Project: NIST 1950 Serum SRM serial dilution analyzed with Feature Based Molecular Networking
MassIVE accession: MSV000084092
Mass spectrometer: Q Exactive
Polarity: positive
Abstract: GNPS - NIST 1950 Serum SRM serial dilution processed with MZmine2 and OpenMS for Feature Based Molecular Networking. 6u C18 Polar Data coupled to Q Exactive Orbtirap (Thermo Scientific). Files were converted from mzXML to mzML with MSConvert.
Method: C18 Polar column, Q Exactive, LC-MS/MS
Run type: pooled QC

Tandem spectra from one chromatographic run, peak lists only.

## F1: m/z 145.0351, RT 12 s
56.965: 0.04
84.960: 1.00
97.008: 0.07
102.970: 0.33
120.981: 0.21
121.966: 0.16
122.019: 0.65

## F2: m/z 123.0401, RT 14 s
56.965: 0.26
58.998: 0.05
70.013: 0.08
77.008: 0.06
79.018: 0.87
82.014: 0.09
85.007: 0.04
88.023: 0.77
97.008: 0.12
97.028: 0.05
100.024: 1.00
101.025: 0.08
118.035: 0.45
119.036: 0.03

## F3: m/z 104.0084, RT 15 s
56.965: 0.36
58.066: 1.00
58.961: 0.04
60.958: 0.30
61.040: 0.03
67.935: 0.13
71.029: 0.54
72.028: 0.14
79.018: 0.05
80.034: 0.33
81.014: 0.17
81.033: 0.05
84.960: 0.90
85.007: 0.21
86.096: 0.05
86.993: 0.05
90.020: 0.12
97.007: 0.37
100.024: 0.24
101.025: 0.04
102.022: 0.05

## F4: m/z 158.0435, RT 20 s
55.935: 0.08
78.997: 0.06
84.960: 0.64
90.948: 0.04
97.008: 0.41
102.970: 0.20
106.992: 0.30
111.968: 0.15
113.964: 0.04
116.962: 0.04
117.959: 0.04
120.981: 0.15
125.002: 1.00
128.950: 0.09
129.979: 0.09
130.982: 0.04
134.972: 0.08
135.945: 0.03
144.997: 0.03
146.961: 0.09
153.956: 0.03
158.044: 0.03

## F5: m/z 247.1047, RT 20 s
112.050: 1.00
136.062: 0.86
224.927: 0.16

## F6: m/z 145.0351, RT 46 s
56.965: 0.04
62.929: 0.07
84.960: 1.00
97.008: 0.07
102.970: 0.30
103.955: 0.03
120.981: 0.20
121.966: 0.37
122.019: 0.74
138.991: 0.03

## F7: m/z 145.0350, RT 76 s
56.965: 0.04
84.960: 1.00
97.008: 0.07
102.970: 0.33
120.981: 0.22
121.966: 0.16
122.019: 0.68

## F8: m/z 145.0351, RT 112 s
56.965: 0.04
84.960: 1.00
97.008: 0.06
102.970: 0.32
120.981: 0.21
121.966: 0.14
122.019: 0.63

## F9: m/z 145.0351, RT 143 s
56.965: 0.04
84.960: 1.00
97.008: 0.05
102.970: 0.31
120.981: 0.23
121.966: 0.11
122.019: 0.57
138.991: 0.03

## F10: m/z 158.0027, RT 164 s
55.935: 0.57
70.942: 0.04
72.937: 0.11
73.945: 0.04
78.997: 0.06
88.952: 0.04
88.968: 0.14
90.948: 0.18
97.008: 0.46
106.992: 0.35
107.950: 0.10
108.958: 0.05
111.968: 0.20
113.964: 0.04
114.971: 0.04
125.002: 1.00
125.961: 0.19
128.951: 0.63
129.979: 0.12
135.945: 0.35
146.961: 0.59
153.956: 0.32

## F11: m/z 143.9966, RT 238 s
56.965: 0.13
62.929: 0.03
70.013: 0.06
79.018: 0.67
84.960: 1.00
88.023: 0.63
97.007: 0.04
97.028: 0.04
102.970: 0.31
120.023: 0.08
120.981: 0.21
121.966: 0.16
122.019: 0.38
138.991: 0.04

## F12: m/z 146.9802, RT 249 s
64.928: 0.19
84.960: 0.16
88.953: 0.14
97.008: 0.15
102.970: 0.04
105.954: 0.08
106.963: 0.04
122.019: 0.09
123.022: 0.04
123.964: 1.00
124.015: 0.50
142.026: 0.10
146.981: 0.03

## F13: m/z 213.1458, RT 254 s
50.935: 0.03
73.977: 0.04
82.945: 0.05
83.022: 0.09
84.960: 0.07
88.076: 0.31
88.953: 0.06
92.093: 0.04
133.086: 0.04
149.940: 0.24
213.145: 1.00

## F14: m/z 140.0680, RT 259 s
56.965: 0.58
74.097: 0.57
97.991: 0.03
100.024: 0.03
111.968: 0.05
113.963: 0.03
114.089: 0.06
116.002: 0.03
116.965: 0.18
116.972: 0.05
140.068: 1.00

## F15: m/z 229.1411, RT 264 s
84.058: 0.07
87.932: 0.05
116.977: 0.05
163.941: 0.08
229.141: 1.00

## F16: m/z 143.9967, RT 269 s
56.965: 0.15
62.929: 0.03
70.013: 0.10
79.018: 1.00
84.960: 0.91
88.023: 0.87
90.020: 0.03
97.008: 0.04
97.028: 0.07
102.970: 0.28
120.024: 0.08
120.981: 0.19
121.966: 0.22
122.019: 0.39
138.991: 0.03

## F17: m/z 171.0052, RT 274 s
89.940: 0.05
90.903: 0.06
99.003: 0.10
107.951: 0.05
122.019: 0.65
125.961: 0.10
130.966: 0.14
131.930: 0.04
132.003: 0.18
148.977: 0.38
149.940: 0.15
150.014: 1.00

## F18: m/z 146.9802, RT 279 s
64.928: 0.19
84.960: 0.11
88.953: 0.12
97.008: 0.09
105.954: 0.03
122.019: 0.08
123.964: 1.00
124.015: 0.51
142.025: 0.04
146.981: 0.04

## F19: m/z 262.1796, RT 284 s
54.074: 0.05
58.065: 0.11
90.977: 0.73
127.028: 0.07
262.180: 1.00

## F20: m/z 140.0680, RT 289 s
56.965: 0.89
74.097: 0.59
97.991: 0.04
114.089: 0.06
116.002: 0.04
116.965: 0.13
116.973: 0.11
140.068: 1.00

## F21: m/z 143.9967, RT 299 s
56.965: 0.14
62.929: 0.04
70.013: 0.10
79.018: 1.00
84.960: 0.58
88.023: 0.85
90.020: 0.03
97.028: 0.06
102.970: 0.19
120.023: 0.05
120.981: 0.12
121.966: 0.24
122.019: 0.24

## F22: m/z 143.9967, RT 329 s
56.965: 0.14
62.929: 0.06
70.013: 0.10
79.018: 1.00
84.960: 0.21
88.023: 0.79
97.028: 0.04
102.970: 0.06
120.981: 0.04
121.966: 0.33
122.019: 0.14

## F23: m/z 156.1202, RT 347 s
53.940: 0.06
56.965: 0.07
58.065: 0.04
72.937: 0.20
74.938: 0.06
77.042: 0.12
81.000: 0.03
90.948: 0.10
92.948: 0.03
93.037: 0.08
105.073: 1.00
108.958: 0.03
113.964: 0.27
115.964: 0.24
121.068: 0.04
126.955: 0.06
128.089: 0.04
131.974: 0.19
133.104: 0.23
133.950: 0.05
133.975: 0.10
144.966: 0.06
151.960: 0.04

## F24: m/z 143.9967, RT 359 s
56.965: 0.15
62.929: 0.06
70.013: 0.10
79.018: 1.00
84.960: 0.23
88.023: 0.88
97.028: 0.05
102.970: 0.06
103.955: 0.03
120.981: 0.05
121.966: 0.35
122.019: 0.14

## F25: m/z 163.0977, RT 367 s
72.937: 0.03
80.945: 0.12
84.960: 0.24
98.856: 0.03
100.024: 0.25
102.970: 0.03
105.033: 0.04
113.964: 0.06
116.966: 0.53
118.035: 0.13
120.981: 0.04
122.071: 0.05
131.974: 0.05
139.982: 1.00
140.030: 0.46
140.972: 0.05
140.982: 0.06
163.098: 0.75

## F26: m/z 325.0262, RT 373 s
56.965: 0.11
64.978: 0.06
150.099: 0.07
151.821: 0.07
227.260: 0.08
260.116: 0.12
261.166: 0.07
297.031: 1.00
299.010: 0.11
315.041: 0.54

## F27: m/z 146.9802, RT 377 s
64.928: 0.21
84.960: 0.03
105.954: 0.09
123.964: 1.00
124.015: 0.14
142.025: 0.04
146.980: 0.07

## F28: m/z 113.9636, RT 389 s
71.029: 1.00
72.937: 0.14
80.035: 0.33
90.001: 0.09
90.948: 0.09
91.001: 0.08
91.057: 0.03
95.060: 0.08
96.081: 0.03
99.006: 0.07
100.006: 0.04
100.024: 0.05

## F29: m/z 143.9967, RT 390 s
56.965: 0.16
62.929: 0.06
70.013: 0.11
79.018: 1.00
84.960: 0.17
88.023: 0.83
97.028: 0.06
102.970: 0.05
120.981: 0.04
121.966: 0.36
122.019: 0.09

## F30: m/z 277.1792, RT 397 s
55.935: 0.07
57.070: 0.05
84.960: 0.03
90.977: 0.04
155.108: 0.03
169.932: 0.13
178.160: 0.03
179.105: 0.03
183.912: 0.18
197.890: 0.03
201.921: 0.06
212.946: 0.04
213.922: 1.00
215.902: 0.03
231.934: 0.23
235.169: 0.35
236.938: 0.20
253.878: 0.04
277.179: 0.31

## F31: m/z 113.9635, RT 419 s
71.029: 1.00
72.937: 0.10
80.034: 0.37
90.001: 0.08
90.948: 0.08
91.001: 0.11
95.060: 0.07
99.006: 0.08
100.006: 0.06
100.024: 0.04

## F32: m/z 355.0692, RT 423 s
73.047: 0.13
84.960: 0.04
90.976: 0.05
91.057: 1.00
268.979: 0.07
285.009: 0.43
303.020: 0.09
308.899: 0.40
309.900: 0.07
331.914: 0.05
355.069: 0.29

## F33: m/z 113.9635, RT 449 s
59.061: 0.04
69.045: 0.04
71.029: 1.00
72.937: 0.07
80.034: 0.35
90.001: 0.09
90.948: 0.04
91.001: 0.11
95.060: 0.05
99.006: 0.09
100.006: 0.05
100.024: 0.05

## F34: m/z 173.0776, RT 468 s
71.930: 0.04
89.940: 0.11
90.903: 0.05
99.003: 0.12
100.112: 0.17
107.950: 0.21
122.019: 0.54
125.961: 0.35
130.967: 0.32
131.930: 0.03
131.968: 0.03
132.004: 0.14
146.071: 0.03
148.977: 1.00
149.940: 0.21
149.979: 0.13
150.014: 1.00
173.081: 0.67

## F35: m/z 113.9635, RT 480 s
59.061: 0.06
62.024: 0.04
69.045: 0.05
71.029: 1.00
72.937: 0.05
80.034: 0.39
90.001: 0.12
91.001: 0.12
95.060: 0.04
99.006: 0.12
100.006: 0.06
100.024: 0.05

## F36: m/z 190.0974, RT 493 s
103.955: 0.06
105.963: 0.07
113.963: 0.11
120.949: 0.07
121.966: 0.68
122.964: 0.09
123.972: 0.08
126.972: 0.07
132.056: 0.07
139.015: 0.06
139.982: 0.08
140.951: 0.07
144.982: 0.33
148.087: 0.22
148.977: 0.11
149.023: 1.00
149.072: 0.07
149.082: 0.13
162.104: 0.06
166.988: 0.10
167.977: 0.09
172.087: 0.09
173.081: 0.07
190.094: 0.62

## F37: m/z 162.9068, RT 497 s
60.031: 0.09
84.960: 0.17
95.060: 0.15
105.033: 1.00
122.071: 0.57
123.079: 0.19
135.092: 0.14
139.982: 0.15

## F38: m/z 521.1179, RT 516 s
147.179: 0.06
164.064: 0.05
174.128: 1.00
175.131: 0.13
223.064: 0.29
225.043: 0.54
227.022: 0.10
299.060: 0.53
347.248: 0.06
416.162: 0.06
495.699: 0.06

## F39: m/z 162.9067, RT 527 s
95.060: 0.15
105.033: 0.69
122.071: 1.00
123.079: 0.17
136.087: 0.26
146.071: 0.22

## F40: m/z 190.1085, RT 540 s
51.908: 0.05
121.958: 0.09
121.966: 0.73
122.964: 0.11
123.972: 0.16
133.855: 0.07
144.982: 0.15
148.087: 0.40
149.071: 0.14
149.082: 0.40
150.102: 0.07
172.087: 0.25
173.082: 0.29
190.111: 1.00
